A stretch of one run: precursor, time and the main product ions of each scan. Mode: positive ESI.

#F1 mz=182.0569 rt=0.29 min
89.0107 9
90.0217 8
103.0183 8
103.0711 17
113.0037 5
123.0387 7
123.1130 5
135.0634 6
136.0723 7
137.0761 6
141.9905 7
147.0376 7
152.0363 7
163.0893 4
164.0722 6
169.9824 5
170.0522 5
173.0162 5
182.0571 100

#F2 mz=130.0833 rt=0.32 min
84.0383 4
84.0755 30
85.0578 2
93.0309 3
107.0297 2
128.1655 2
130.0837 100

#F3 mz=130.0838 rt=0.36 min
84.0771 13
86.0909 11
99.0415 10
102.9658 5
113.0203 4
130.0851 100

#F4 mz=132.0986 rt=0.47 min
86.0916 100
121.0189 14
121.0645 9
132.0980 56

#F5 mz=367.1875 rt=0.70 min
85.0238 6
105.0399 4
155.0101 3
159.0266 5
160.0766 28
170.1253 4
188.9833 5
229.0317 4
233.0112 3
233.0590 5
248.0567 4
249.0665 4
249.2160 4
250.9420 3
252.1356 4
257.0638 3
279.0456 4
322.0401 4
322.0793 4
322.1199 11
333.9125 5
336.8797 3
359.0206 3
364.8793 4
365.1074 9
367.1892 100

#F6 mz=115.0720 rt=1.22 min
97.0620 57
100.9391 7
108.9570 8
115.0705 100

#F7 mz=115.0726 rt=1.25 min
97.0598 59
98.0576 6
115.0733 100

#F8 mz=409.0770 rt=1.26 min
83.0433 18
105.0286 19
131.0635 8
132.0820 10
145.0293 26
146.0210 10
147.0428 10
148.0582 10
177.0518 45
181.0688 7
188.0718 9
189.0821 11
200.0557 9
207.1328 11
217.0454 12
230.9915 8
231.0517 12
232.9773 9
234.0308 15
245.0994 8
249.0408 12
254.9925 7
257.0410 12
259.9998 10
273.9989 10
274.1283 10
277.0869 10
281.0279 15
295.0127 8
313.0141 10
319.9846 10
364.1410 9
366.1440 10
407.1375 10
407.2018 16
409.0772 100

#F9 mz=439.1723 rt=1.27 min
107.0833 5
116.0149 4
124.0685 6
127.0396 6
132.0785 8
139.0316 5
145.0407 4
147.0379 7
147.0728 4
148.0729 10
156.0808 5
160.0733 24
161.0723 5
188.0726 4
191.1171 12
200.0717 6
201.1675 5
205.0184 6
206.0136 6
229.0712 4
245.1066 5
262.1120 6
265.1432 5
273.0962 4
275.1058 16
276.1178 6
297.0302 5
309.1093 6
324.0972 5
346.1056 5
353.1496 4
362.1002 5
390.1174 5
396.1266 7
437.1657 72
439.1744 100

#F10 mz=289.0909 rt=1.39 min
86.9742 8
93.0694 13
112.9864 7
121.0969 9
132.9774 9
141.0685 10
158.9965 11
159.0821 9
165.0037 9
171.9921 11
174.9698 11
177.0560 22
189.0133 8
192.9836 6
206.9685 8
213.9620 9
230.9979 12
231.0446 6
231.0825 13
243.0393 5
244.0323 10
257.0896 10
267.0017 30
272.1138 7
273.1176 8
282.9429 10
285.0164 41
286.0185 8
289.0913 100

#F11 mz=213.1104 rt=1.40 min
124.1070 9
133.0836 7
134.0538 12
139.1450 7
152.0711 7
161.0620 8
181.0390 9
195.1262 8
203.0511 10
203.0726 5
213.1090 100

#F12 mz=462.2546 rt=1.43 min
89.0551 21
133.0827 9
177.1103 7
283.1754 100
284.1771 14
462.2549 13

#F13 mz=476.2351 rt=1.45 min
103.0366 4
127.0350 5
133.0735 5
279.1380 5
297.1558 100
298.1582 11
319.1364 4
476.2358 26

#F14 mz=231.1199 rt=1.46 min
97.0246 7
144.9598 7
145.0273 4
149.9776 12
151.0928 7
160.9557 8
174.9716 7
174.9910 9
177.0554 11
184.1218 6
185.0765 7
199.0444 6
203.0353 4
210.0435 8
212.1259 7
218.0490 7
223.0641 8
231.1195 100

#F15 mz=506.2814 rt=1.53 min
89.0552 7
133.0835 16
177.0503 4
327.2013 100
328.2053 20
506.2787 30

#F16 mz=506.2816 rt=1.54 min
89.0556 13
133.0825 23
177.0587 5
177.1102 6
239.1449 6
327.2008 100
328.2062 11
503.2105 4
506.2794 45

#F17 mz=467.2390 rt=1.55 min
81.0293 12
93.0666 11
101.0674 12
107.0827 14
109.0183 13
115.0541 10
132.0801 14
149.0901 10
151.0363 12
153.0982 20
157.1177 15
160.0720 27
166.0870 10
169.1308 14
182.1147 11
189.0568 13
201.1086 12
203.1332 11
205.1246 10
212.0910 11
216.0652 11
233.1033 16
241.1086 11
251.9815 11
287.2046 10
289.1298 19
309.1156 12
323.1356 16
325.1157 11
327.1281 13
328.1575 10
432.1479 12
435.1459 10
447.1653 14
465.1977 29
467.2340 100

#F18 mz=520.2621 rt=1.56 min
89.0558 6
103.0356 6
133.0832 6
147.0630 4
191.0932 5
305.1587 7
323.1686 5
341.1821 100
342.1839 16
343.1853 4
363.1612 11
520.2625 36

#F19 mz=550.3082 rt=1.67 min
89.0560 10
127.0346 4
133.0836 16
177.0525 4
283.1731 10
291.0416 5
371.2280 100
372.2313 17
550.3115 61

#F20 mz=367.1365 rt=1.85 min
81.0293 10
105.0505 7
109.0208 5
109.0599 7
124.1195 7
126.9768 6
147.0386 15
147.0866 8
177.0486 7
178.0578 7
185.0903 10
187.1324 7
189.0984 6
191.1079 5
192.0914 9
207.0484 9
207.0746 11
207.1161 4
208.1466 8
219.1031 8
225.0538 8
228.1467 9
243.0804 9
245.1247 7
263.1193 31
265.1422 9
297.0818 7
305.1369 5
311.0440 11
319.0641 6
324.1522 6
331.1312 7
348.1895 8
351.1367 7
353.0985 8
367.1405 100

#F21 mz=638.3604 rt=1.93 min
89.0558 21
122.0518 4
131.0518 5
133.0844 14
165.0523 4
177.0607 6
177.1082 8
207.1346 6
212.0793 5
221.1364 10
233.1547 5
245.1019 4
258.0799 7
265.1655 7
272.0763 5
273.0849 6
275.9868 5
329.0631 5
336.1256 7
371.2319 28
393.2167 5
395.1252 5
421.2083 8
441.2706 5
459.2820 97
460.2862 24
481.2575 8
504.1736 5
544.0919 4
573.1319 6
597.2713 10
604.3707 5
635.2587 6
636.2037 4
636.3071 12
638.3641 100

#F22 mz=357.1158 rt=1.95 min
85.0212 7
89.0540 6
103.0762 7
105.0148 6
107.0829 6
133.0800 9
134.0878 8
145.1195 8
153.0066 4
166.0436 6
177.1230 9
196.0174 4
197.1150 7
219.1862 5
227.1304 4
228.1431 9
229.1161 4
231.1033 5
249.1209 7
255.0393 5
266.0724 7
271.0436 5
272.0876 5
282.8376 5
287.0410 4
289.0596 4
294.0900 7
299.0195 4
313.1209 13
314.0886 9
317.1526 4
340.0575 8
341.2184 37
355.1821 4
355.2617 5
357.1158 100

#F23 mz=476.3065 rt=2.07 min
81.0277 13
85.0223 13
89.0562 57
95.0796 13
103.0397 14
113.0549 12
123.1131 29
124.1225 13
133.0836 44
135.0748 13
145.0457 19
156.9681 15
159.0281 19
163.0596 11
165.1140 11
168.0250 12
175.0746 13
175.1014 15
177.1117 40
195.0326 13
207.0659 30
207.1369 14
227.1685 17
231.0594 12
249.0490 14
258.0911 12
296.1295 27
297.1627 12
371.2272 23
401.0256 14
459.2780 100
460.2776 48
473.1745 23
473.2020 22
474.1973 40
476.3116 78

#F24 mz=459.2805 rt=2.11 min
84.0387 11
89.0573 20
119.0476 14
127.0339 16
133.0820 90
134.0529 16
150.0882 14
163.1045 10
174.0864 12
175.0965 11
177.1108 55
189.1332 11
193.1560 18
210.1151 11
221.1394 16
237.1019 13
241.0626 14
263.0927 19
278.1609 12
282.1393 12
296.1117 16
297.1396 10
298.0973 13
354.2500 13
371.2248 25
373.1830 11
403.2294 13
410.1284 10
415.1932 43
417.2050 12
425.1044 10
427.1585 13
441.1910 16
457.1736 29
457.2401 85
459.2838 100

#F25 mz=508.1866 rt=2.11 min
107.0794 25
127.0397 19
130.1584 21
133.0838 14
135.1155 14
142.0763 15
143.0498 15
145.0602 21
149.0941 25
152.0762 19
156.0320 14
167.1036 38
168.0222 16
177.0574 52
182.0806 15
188.0706 56
195.0461 22
205.0475 18
205.1440 18
206.1424 17
207.0481 21
225.1467 23
242.1156 75
243.1189 32
260.1274 100
261.0732 16
277.0845 14
325.1366 22
326.1421 55
329.1081 16
329.1904 16
353.1169 25
389.1364 19
492.1973 18
505.2275 19
506.1756 20

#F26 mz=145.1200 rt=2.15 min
109.0971 100
127.1074 23
145.1175 11

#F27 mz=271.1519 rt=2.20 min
91.0457 3
109.0822 2
117.0604 2
128.9829 1
146.1200 2
149.0902 1
152.0256 2
160.0672 3
163.0291 2
163.0715 1
166.0547 3
173.0120 3
182.1209 2
199.0299 3
208.1072 2
210.0668 2
213.1161 1
213.1317 2
214.0126 2
234.2111 2
246.2503 2
247.0853 17
247.1120 3
265.0947 2
271.1523 100

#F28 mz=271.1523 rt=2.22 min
84.9544 3
96.0860 3
109.0955 3
116.0573 3
145.0946 3
147.0614 4
167.0224 2
183.0651 4
186.1144 2
201.0857 3
202.9969 3
213.0080 2
215.0192 2
225.1883 3
226.0655 2
231.0808 4
233.0682 2
237.1000 3
247.0862 22
271.1512 100

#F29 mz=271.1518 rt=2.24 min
101.0219 3
109.0225 2
110.9718 3
128.0585 3
137.0568 2
163.0264 2
165.0312 2
171.0227 3
176.0388 1
183.0946 2
187.0772 2
189.1009 2
191.0220 1
199.0788 2
201.0818 2
220.0174 2
230.1149 3
247.0852 6
253.1965 2
257.7409 2
265.0944 2
267.0720 2
271.1526 100

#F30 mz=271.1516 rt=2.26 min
84.0727 3
111.0392 2
126.0487 2
130.9965 2
145.1207 2
165.0394 5
176.9697 3
206.9634 2
209.0252 3
213.0820 2
219.0104 2
247.0829 4
249.0803 3
249.1171 4
252.1026 3
253.1007 2
271.1516 100

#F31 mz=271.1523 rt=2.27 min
121.0982 1
128.9805 2
133.0270 2
145.0464 1
149.0903 1
153.0659 1
156.0314 2
176.0452 1
189.0124 1
191.0148 2
197.0679 1
211.0531 2
218.9715 1
229.0130 2
234.9923 2
237.1390 2
241.0783 2
252.0927 2
265.1170 1
268.7690 1
271.1524 100

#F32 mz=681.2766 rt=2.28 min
89.0509 15
137.0587 13
138.0831 12
145.0498 13
148.0581 12
152.0673 28
165.0622 13
191.1039 11
201.1604 14
204.0652 16
207.0575 17
259.1164 14
261.9165 12
269.1253 12
273.1162 12
287.1022 13
299.0030 11
300.0678 23
301.1210 100
302.1190 14
319.1323 78
320.1321 34
326.1056 17
337.1381 68
338.1479 22
345.1468 38
356.2173 15
361.0982 54
363.1319 12
415.1011 11
447.2292 12
477.1034 15
489.2040 11
532.7150 15
620.8000 12
678.1976 13

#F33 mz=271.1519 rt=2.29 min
79.0522 1
128.9836 1
133.0231 1
166.0732 2
201.0058 1
217.1161 1
219.0138 1
227.1271 1
229.0843 1
234.9894 1
240.9977 1
253.1940 1
259.8794 1
262.9949 1
271.1528 100

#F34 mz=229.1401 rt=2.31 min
86.0566 5
121.0257 4
127.0319 5
128.9460 8
135.0778 4
135.9394 4
137.0528 6
153.0506 4
153.0874 5
154.9395 5
181.9465 4
185.0632 4
186.9642 4
191.0179 5
198.9936 5
201.0714 5
204.9682 14
229.1422 100

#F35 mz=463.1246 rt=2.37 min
121.1051 13
129.0504 6
133.0988 8
140.9639 5
147.0508 5
149.1001 6
161.1276 10
167.1058 8
175.1099 5
177.1631 5
207.0514 5
208.0583 5
231.0531 7
241.0865 6
265.0959 5
270.0502 6
285.1716 6
293.1411 6
311.1464 23
313.0707 16
314.0770 15
327.0878 6
328.0580 16
343.0872 65
344.0865 27
351.6700 5
367.0789 28
367.1209 6
397.0917 6
409.0979 10
427.0977 17
428.0943 6
429.1198 5
445.1118 30
461.2147 6
463.1279 100

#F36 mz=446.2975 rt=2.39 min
85.0319 12
89.0543 29
91.0360 10
103.0695 26
133.0835 19
134.0862 9
135.1160 12
143.0627 10
147.1047 23
159.0976 11
161.0978 14
162.1188 9
165.1204 13
175.0387 13
179.1010 10
183.1389 14
191.1246 20
195.1093 10
197.0867 9
197.1109 49
201.0844 10
207.0320 12
213.0725 11
221.1336 23
265.1435 11
285.0589 10
285.1730 19
303.0816 17
311.1455 11
331.1011 10
341.2162 19
347.0650 13
349.0626 14
427.1944 10
429.2676 73
446.3011 100

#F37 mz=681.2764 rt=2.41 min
122.0626 14
140.0731 9
145.0901 13
146.0555 11
157.1036 9
175.0961 10
177.0514 14
177.1062 11
187.1174 10
200.1354 9
204.0630 25
207.0647 9
215.0888 9
235.1075 9
259.1049 67
301.1187 56
302.1223 11
311.1454 9
319.1297 100
320.1348 9
337.1389 72
338.1367 23
353.1180 18
403.1400 9
418.0653 10
526.1467 9
541.2206 10
572.2081 9
584.2609 9
595.3465 9
613.2094 10
625.1938 14
663.2936 14
666.2831 10
672.2617 11
681.2771 19

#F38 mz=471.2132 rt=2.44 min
81.0266 10
103.0361 9
105.0285 14
115.0741 7
127.0388 24
133.0869 10
135.1143 7
137.0952 7
145.0488 12
146.0376 10
151.0694 8
159.0779 8
160.0732 26
161.0961 9
177.1219 7
185.0491 9
190.1291 9
191.1406 11
203.0165 9
205.1272 8
207.0676 9
209.1590 10
217.0978 9
219.0088 9
223.1273 11
224.0255 11
232.0805 8
233.1523 8
259.0450 10
286.1811 9
294.0579 8
316.1039 11
325.0756 7
426.1640 9
468.2315 9
471.2134 100

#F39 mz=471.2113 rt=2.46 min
97.0353 12
119.0822 10
121.0937 13
131.0789 10
132.9562 11
133.0816 11
142.0512 11
156.9507 11
160.0738 11
174.1390 10
180.0659 15
200.1486 11
203.1805 11
205.1071 14
207.0602 10
207.1330 14
221.1394 12
229.0850 11
239.9885 13
252.0347 11
263.1090 14
285.1611 11
289.0371 10
289.1506 12
323.0480 10
359.0403 12
367.1706 12
369.1228 14
371.1223 14
377.0541 19
385.1528 11
440.1281 11
450.2517 13
468.2137 12
469.2438 12
471.2122 100

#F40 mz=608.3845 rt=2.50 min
89.0552 57
95.0458 9
97.0230 21
126.0630 13
133.0844 27
137.0556 14
151.0367 13
163.0644 10
177.0555 9
189.0879 17
201.0960 11
203.1069 11
208.0699 10
219.0928 39
220.1181 10
249.0687 11
301.0701 38
303.0502 42
303.0816 38
304.0827 16
321.0038 10
341.1761 10
343.0951 18
379.1212 9
412.0930 9
421.1409 9
424.1653 9
463.1255 14
488.1530 10
559.1948 9
581.2487 9
591.3639 35
592.3644 15
605.6459 9
606.2391 16
608.3912 100

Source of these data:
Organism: Citrus sinensis
Mass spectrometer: maXis 4G
Material: leaf
Extract: ethanol (100%)
Title: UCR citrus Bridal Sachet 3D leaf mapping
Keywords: citrus, orange, HLB, greening, leaf
MassIVE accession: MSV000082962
